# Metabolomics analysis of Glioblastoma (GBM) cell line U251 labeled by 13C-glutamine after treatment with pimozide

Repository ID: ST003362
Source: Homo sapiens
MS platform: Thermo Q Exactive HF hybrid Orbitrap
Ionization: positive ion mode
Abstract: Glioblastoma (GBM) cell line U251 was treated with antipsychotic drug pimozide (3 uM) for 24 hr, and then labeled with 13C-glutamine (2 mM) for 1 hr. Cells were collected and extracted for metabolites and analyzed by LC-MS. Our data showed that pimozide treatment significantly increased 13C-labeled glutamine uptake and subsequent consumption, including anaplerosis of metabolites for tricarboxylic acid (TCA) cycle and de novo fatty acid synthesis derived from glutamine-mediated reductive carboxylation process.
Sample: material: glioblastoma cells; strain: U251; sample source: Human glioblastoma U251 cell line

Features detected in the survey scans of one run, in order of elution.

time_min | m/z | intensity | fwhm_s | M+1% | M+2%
1.72 | 97.064 | 2.8e5 | 19 | - | -
1.72 | 136.073 | 2.3e5 | 3 | - | -
1.73 | 366.095 | 3.2e5 | 7 | - | -
1.73 | 115.088 | 2.6e5 | 3 | - | -
1.73 | 227.175 | 6.6e5 | 2 | 15 | -
1.73 | 96.080 | 2.8e5 | 3 | - | -
1.74 | 291.082 | 3.4e5 | 5 | - | -
1.74 | 256.154 | 1.4e5 | 2 | - | -
1.74 | 122.964 | 2.2e5 | 1 | - | -
1.74 | 128.070 | 1.7e5 | 19 | - | -
1.75 | 89.071 | 1.8e5 | 14 | - | -
1.75 | 134.044 | 1.4e5 | 5 | - | -
1.75 | 61.028 | 1.2e6 | 10 | - | -
1.75 | 87.004 | 9.3e5 | 2 | - | -
1.75 | 129.052 | 3.6e5 | 6 | - | -
1.75 | 419.315 | 5.5e5 | 90 | 29 | -
1.75 | 441.296 | 1.4e5 | 18 | 21 | -
1.76 | 84.081 | 7.1e5 | 4 | - | -
1.76 | 107.070 | 1.4e5 | 6 | - | -
1.77 | 124.097 | 1.9e5 | 6 | - | -
1.77 | 393.219 | 2.0e5 | 3 | - | -
1.79 | 476.306 | 1.3e5 | 6 | - | -
1.81 | 432.237 | 2.2e5 | 18 | - | -
1.82 | 131.118 | 2.4e5 | 16 | - | -
1.82 | 216.195 | 1.6e5 | 3 | - | -
1.83 | 84.044 | 6.6e5 | 1 | - | -
1.83 | 290.134 | 3.6e5 | 9 | - | -
1.83 | 186.112 | 1.4e5 | 4 | - | -
1.84 | 432.278 | 1.8e5 | 6 | 30 | -
1.87 | 388.253 | 2.6e5 | 5 | - | -
1.87 | 84.044 | 6.7e5 | 12 | - | -
1.90 | 344.226 | 3.6e5 | 6 | - | -
1.91 | 271.001 | 1.5e5 | 9 | - | -
1.91 | 243.990 | 2.9e5 | 8 | - | -
1.93 | 135.003 | 1.3e5 | 27 | - | -
1.94 | 69.045 | 4.5e5 | 20 | - | -
1.95 | 61.028 | 8.8e5 | 7 | - | -
1.95 | 283.174 | 1.6e5 | 4 | - | -
1.95 | 246.169 | 1.4e5 | 3 | - | -
1.95 | 300.201 | 5.3e5 | 5 | 15 | -
1.97 | 131.053 | 1.6e5 | 9 | - | -
1.97 | 146.060 | 2.8e5 | 3 | - | -
1.98 | 148.096 | 1.4e5 | 13 | - | -
2.00 | 74.096 | 3.7e5 | 8 | - | -
2.01 | 325.247 | 1.1e6 | 3 | 21 | 3
2.01 | 313.248 | 1.6e5 | 3 | 20 | -
2.01 | 239.148 | 8.0e5 | 4 | - | -
2.01 | 256.175 | 4.0e5 | 4 | - | -
2.01 | 413.323 | 2.5e5 | 3 | 24 | -
2.01 | 347.229 | 1.6e5 | 3 | - | -
2.02 | 69.045 | 4.3e5 | 5 | - | -
2.03 | 115.086 | 1.1e6 | 4 | 6 | -
2.04 | 69.045 | 4.2e5 | 2 | - | -
2.04 | 132.065 | 1.6e5 | 4 | - | -
2.07 | 311.232 | 3.1e5 | 3 | 17 | -
2.07 | 74.096 | 3.6e5 | 7 | - | -
2.08 | 84.044 | 5.3e5 | 12 | - | -
2.08 | 134.060 | 1.4e5 | 18 | - | -
2.08 | 212.149 | 1.9e5 | 4 | - | -
2.09 | 171.084 | 9.3e5 | 18 | 9 | -
2.09 | 61.040 | 2.1e5 | 37 | - | -
2.10 | 152.070 | 7.7e5 | 18 | - | -
2.11 | 138.066 | 3.1e5 | 18 | - | -
2.13 | 79.021 | 1.1e6 | 7 | - | -
2.13 | 160.133 | 2.0e5 | 12 | - | -
2.13 | 157.097 | 1.4e5 | 26 | - | -
2.13 | 272.185 | 3.0e5 | 2 | 17 | -
2.14 | 255.159 | 3.2e5 | 2 | - | -
2.15 | 361.209 | 4.5e5 | 2 | 26 | -
2.15 | 69.045 | 4.5e5 | 11 | - | -
2.16 | 278.159 | 1.7e5 | 5 | - | -
2.16 | 229.143 | 1.9e5 | 3 | - | -
2.16 | 166.049 | 3.4e5 | 2 | 11 | -
2.16 | 167.092 | 1.3e5 | 22 | - | -
2.17 | 155.106 | 2.0e5 | 5 | - | -
2.17 | 195.099 | 2.7e5 | 2 | - | -
2.17 | 173.117 | 1.4e5 | 2 | - | -
2.17 | 109.101 | 3.0e5 | 3 | 10 | -
2.17 | 146.092 | 2.8e5 | 19 | - | -
2.18 | 104.053 | 2.9e5 | 16 | - | -
2.19 | 152.054 | 3.0e5 | 15 | - | -
2.19 | 428.372 | 1.7e5 | 2 | 28 | -
2.19 | 215.127 | 2.4e5 | 2 | - | -
2.19 | 402.357 | 2.2e5 | 2 | 26 | -
2.19 | 325.211 | 6.7e5 | 2 | 21 | -
2.19 | 237.109 | 1.5e5 | 2 | - | -
2.20 | 211.132 | 1.6e5 | 4 | - | -
2.20 | 290.159 | 1.5e5 | 10 | - | -
2.20 | 107.049 | 3.9e5 | 1 | 7 | -
2.20 | 387.192 | 2.8e5 | 1 | 24 | -
2.20 | 528.251 | 1.9e5 | 1 | 40 | -
2.20 | 210.088 | 1.7e5 | 6 | - | -
2.20 | 235.094 | 1.4e5 | 1 | - | -
2.21 | 511.223 | 5.2e5 | 1 | 32 | 7
2.21 | 197.117 | 1.8e5 | 2 | - | -
2.21 | 213.112 | 1.6e5 | 2 | - | -
2.21 | 201.112 | 2.4e5 | 2 | - | -
2.21 | 218.138 | 2.3e5 | 2 | - | -
2.21 | 216.159 | 2.2e5 | 1 | - | -
2.21 | 230.138 | 1.9e5 | 2 | - | -
2.21 | 269.210 | 1.8e5 | 3 | - | -
2.21 | 137.096 | 1.3e5 | 3 | - | -
2.21 | 336.201 | 1.3e5 | 18 | - | -
2.21 | 245.078 | 5.8e5 | 1 | 12 | -
2.21 | 183.101 | 3.4e5 | 2 | 11 | -
2.21 | 173.078 | 3.2e5 | 1 | - | -
2.21 | 311.197 | 2.3e5 | 1 | 26 | -
2.21 | 227.175 | 1.9e5 | 1 | - | -
2.21 | 205.085 | 1.7e5 | 1 | - | -
2.21 | 168.123 | 6.9e5 | 2 | - | -
2.21 | 142.122 | 1.4e5 | 2 | - | -
2.22 | 95.085 | 2.2e5 | 3 | - | -
2.22 | 187.096 | 2.1e5 | 1 | - | -
2.22 | 141.091 | 1.9e5 | 4 | - | -
2.22 | 403.193 | 1.7e5 | 2 | - | -
2.22 | 202.143 | 1.3e5 | 1 | - | -
2.22 | 169.086 | 4.4e5 | 2 | - | -
2.22 | 209.078 | 2.9e5 | 2 | - | -
2.22 | 354.211 | 2.5e5 | 2 | 22 | -
2.22 | 398.238 | 2.2e5 | 2 | 19 | -
2.22 | 410.237 | 1.9e5 | 2 | 20 | -
2.22 | 359.167 | 1.5e5 | 1 | - | -
2.22 | 272.221 | 9.8e5 | 1 | 18 | -
2.22 | 198.052 | 7.7e5 | 1 | 7 | -
2.22 | 254.211 | 3.7e5 | 1 | 15 | -
2.22 | 276.143 | 2.1e5 | 1 | - | -
2.22 | 294.204 | 2.0e5 | 1 | - | -
2.22 | 366.210 | 1.3e5 | 3 | - | -
2.23 | 74.096 | 3.6e5 | 6 | - | -
2.23 | 91.054 | 3.0e5 | 1 | - | -
2.23 | 131.162 | 3.0e5 | 2 | - | -
2.23 | 257.080 | 2.2e5 | 1 | - | -
2.23 | 84.081 | 5.1e5 | 27 | - | -
2.23 | 124.052 | 1.4e5 | 2 | - | -
2.24 | 147.055 | 7.6e5 | 2 | - | -
2.24 | 258.206 | 2.7e5 | 1 | 16 | -
2.24 | 128.107 | 1.6e5 | 7 | - | -
2.24 | 345.151 | 2.4e5 | 5 | 18 | -
2.24 | 352.195 | 2.1e5 | 7 | - | -
2.25 | 340.195 | 2.2e5 | 5 | 24 | -
2.25 | 102.127 | 7.1e5 | 65 | - | -
2.26 | 158.117 | 1.9e5 | 21 | - | -
2.27 | 205.008 | 1.3e5 | 15 | - | -
2.28 | 393.241 | 4.7e5 | 3 | 25 | -
2.28 | 69.045 | 4.6e5 | 12 | - | -
2.28 | 282.146 | 8.8e5 | 3 | 15 | 8
2.28 | 275.232 | 5.7e5 | 3 | 18 | -
2.28 | 198.185 | 5.2e5 | 3 | 11 | -
2.28 | 180.174 | 3.7e5 | 3 | - | -
2.28 | 125.071 | 3.6e5 | 78 | 6 | -
2.28 | 248.148 | 1.8e5 | 19 | - | -
2.28 | 302.243 | 1.5e5 | 3 | - | -
2.28 | 163.148 | 1.4e5 | 3 | - | -
2.28 | 181.158 | 1.4e5 | 3 | - | -
2.28 | 74.096 | 3.9e5 | 48 | - | -
2.28 | 509.355 | 1.8e5 | 2 | 37 | -
2.29 | 208.169 | 1.8e5 | 3 | - | -
2.29 | 186.034 | 2.5e5 | 13 | - | -
2.29 | 187.143 | 1.7e5 | 3 | - | -
2.30 | 139.050 | 2.4e5 | 28 | - | -
2.31 | 121.039 | 1.8e5 | 16 | - | -
2.32 | 84.044 | 5.2e5 | 4 | - | -
2.33 | 243.087 | 3.5e5 | 4 | - | -
2.33 | 181.993 | 1.4e5 | 14 | - | -
2.33 | 244.092 | 2.8e5 | 22 | - | -
2.33 | 84.044 | 4.8e5 | 5 | - | -
2.40 | 352.054 | 1.8e5 | 21 | 15 | -
2.40 | 344.090 | 7.1e5 | 12 | 16 | -
2.41 | 129.052 | 4.5e5 | 2 | - | -
2.41 | 124.097 | 2.8e5 | 2 | - | -
2.41 | 107.070 | 2.0e5 | 2 | - | -
2.42 | 84.044 | 4.7e5 | 2 | - | -
2.42 | 252.157 | 7.3e5 | 1 | 15 | -
2.42 | 268.130 | 1.7e5 | 1 | - | -
2.43 | 184.169 | 1.5e5 | 1 | - | -
2.44 | 246.170 | 5.3e5 | 2 | 12 | -
2.45 | 254.115 | 1.5e5 | 2 | - | -
2.45 | 170.154 | 2.4e5 | 2 | 10 | -
2.46 | 238.141 | 6.8e5 | 2 | - | -
2.46 | 152.143 | 1.6e5 | 2 | - | -
2.46 | 362.009 | 1.3e5 | 17 | - | -
2.46 | 262.128 | 3.8e5 | 19 | - | -
2.46 | 86.060 | 2.2e5 | 4 | - | -
2.46 | 346.046 | 3.3e5 | 14 | - | -
2.47 | 69.045 | 4.7e5 | 1 | - | -
2.49 | 310.084 | 7.7e5 | 15 | 12 | -
2.49 | 84.081 | 3.9e5 | 1 | - | -
2.50 | 257.099 | 4.1e5 | 3 | - | -
2.50 | 217.107 | 3.7e5 | 3 | - | -
2.50 | 235.117 | 2.0e5 | 3 | - | -
2.50 | 615.172 | 1.7e5 | 10 | - | -
2.50 | 74.060 | 4.2e5 | 55 | - | -
2.50 | 252.144 | 1.5e5 | 3 | - | -
2.51 | 84.081 | 4.7e5 | 3 | - | -
2.56 | 84.081 | 4.5e5 | 17 | - | -
2.56 | 108.080 | 1.6e5 | 19 | - | -
2.57 | 184.985 | 1.4e5 | 23 | - | -
2.57 | 97.969 | 1.6e5 | 26 | - | -
2.58 | 232.154 | 9.8e5 | 8 | - | -
2.58 | 258.278 | 1.5e5 | 8 | - | -
